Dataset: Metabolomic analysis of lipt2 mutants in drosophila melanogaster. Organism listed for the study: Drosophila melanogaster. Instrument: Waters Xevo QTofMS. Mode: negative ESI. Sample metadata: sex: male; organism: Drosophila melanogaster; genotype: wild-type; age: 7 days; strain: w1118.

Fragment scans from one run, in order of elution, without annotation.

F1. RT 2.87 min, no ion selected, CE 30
strong (>30%): 59.0146 216.9992
medium (5-30%): 78.9622 96.9824 112.9899 116.0524 144.0472 145.0566 146.9750 147.0640 154.0689 156.9904 173.0106 188.9764 202.9845 203.0923 217.0673 244.8067 586.9333
weak (<5%): 144.2597 154.5414 159.6107 161.2811 164.6071 175.2758 180.3655 187.5709 191.5780

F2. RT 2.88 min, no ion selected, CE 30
strong (>30%): 59.0126 144.0472 156.9877
medium (5-30%): 74.0252 102.9589 110.0442 116.0516 118.0318 119.0396 128.0476 129.9737 130.0644 143.0248 145.0490 146.9718 156.0623 160.0475 173.0668 174.9825 202.9991 203.0714 215.0725 216.9980 241.0661 247.0882 248.9605 261.0585 275.0073

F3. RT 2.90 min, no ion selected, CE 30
strong (>30%): 59.0133 144.0479 173.0149
medium (5-30%): 78.9595 86.0555 96.9732 110.0298 112.9899 116.0513 116.9461 116.9842 128.0513 132.5596 132.7640 139.5922 146.0356 147.0624 156.9762 159.0223 172.8335 174.9957 180.8508 192.9728 202.9971 206.9958 217.0060 229.0439 247.5720

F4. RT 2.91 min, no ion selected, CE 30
strong (>30%): 59.0143 217.0040
medium (5-30%): 78.9595 92.9287 110.0279 112.9818 113.0349 116.0428 128.0473 144.0413 147.0252 149.2209 154.4468 156.6292 156.9937 158.9967 164.2902 167.7291 169.5159 169.5569 174.0190 174.8057 175.7631 176.3936 177.2451 186.3224 418.7837 510.6267

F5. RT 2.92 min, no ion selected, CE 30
strong (>30%): 59.0110 203.0037 217.0047
medium (5-30%): 74.0306 87.0225 94.9257 110.0310 112.9832 118.1524 127.0027 134.0528 141.0152 143.0629 144.0471 148.5169 149.2053 152.3111 155.3464 156.9843 158.9985 159.7549 162.4911 167.0196 168.7323 173.0050 174.9947 287.0437 590.5512

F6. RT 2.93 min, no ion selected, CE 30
strong (>30%): 59.0166 217.0092
medium (5-30%): 74.0252 92.9206 110.0442 112.9863 127.0027 128.0690 141.0226 143.0441 144.0466 144.9840 146.9791 152.6400 156.9843 159.5147 159.5705 161.4099 162.4747 162.7011 165.4379 168.7407 174.9965 202.9832 298.0978 346.9778 432.3102 986.8420

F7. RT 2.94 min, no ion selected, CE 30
strong (>30%): 59.0140 112.9776 144.0439 156.9891 202.9870 217.0076
medium (5-30%): 60.0203 78.9595 110.0376 130.0528 130.6468 131.4015 131.7724 146.5993 156.2328 157.6065 158.2521 158.9906 165.5768 170.8350 173.2421 173.6510 174.9844 176.5117 176.6635 188.9720 357.1977 368.1775

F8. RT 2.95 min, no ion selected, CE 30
strong (>30%): 59.0130
medium (5-30%): 87.1674 102.9549 110.0375 143.0553 147.0678 156.9827 160.9873 170.8388 174.9778 182.9843 202.9994 222.1732 255.2365 666.8234
weak (<5%): 148.7178 175.4271 188.2923 192.7117 197.6711 202.2702 212.5965 218.5548 224.3187 236.7051 238.5146 242.3963 243.6620

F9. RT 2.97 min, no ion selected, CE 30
strong (>30%): 59.0152 156.9785 173.0154 216.9992
medium (5-30%): 98.9718 104.9569 110.0342 118.9271 119.0443 119.1712 134.0345 141.0115 157.2451 158.3556 168.8355 171.6270 172.6084 174.9777 175.7459 176.7225 182.4743 186.4355 191.6213 210.2737 210.5866 211.5626 217.3005 217.4692

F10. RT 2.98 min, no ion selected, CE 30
strong (>30%): 59.0138
medium (5-30%): 86.0608 112.9948 119.0293 141.0039 173.0044 174.8280 175.0115 180.9622 202.9841 217.0055 402.9321 477.1272 860.9384
weak (<5%): 126.8200 127.4420 141.2074 145.3813 147.7915 149.7557 157.6304 170.4827 172.6668 176.7053 189.4249 191.3850 193.6717 204.4585

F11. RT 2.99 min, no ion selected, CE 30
strong (>30%): 59.0154 78.9611 92.9310 167.0161 173.0295 174.9989 216.9980
medium (5-30%): 127.0129 156.9869 159.0104 160.7581 165.4379 167.0564 169.7385 170.6155 170.8388 171.4856 171.7015 175.2924 188.9718 190.5436 190.6399 192.4910 192.5877 192.6764 196.3814 199.2705 210.6507

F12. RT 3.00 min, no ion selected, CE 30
strong (>30%): 59.0151
medium (5-30%): 78.9537 96.9576 112.9865 138.2547 141.0266 142.5818 143.3474 146.5148 158.9983 159.5705 159.6348 161.7323 162.1762 164.9940 165.2425 172.5669 173.0166 174.1027 175.2341 184.6387 188.9652 190.4562 203.0014 217.0015 224.3284 260.6844 422.0760
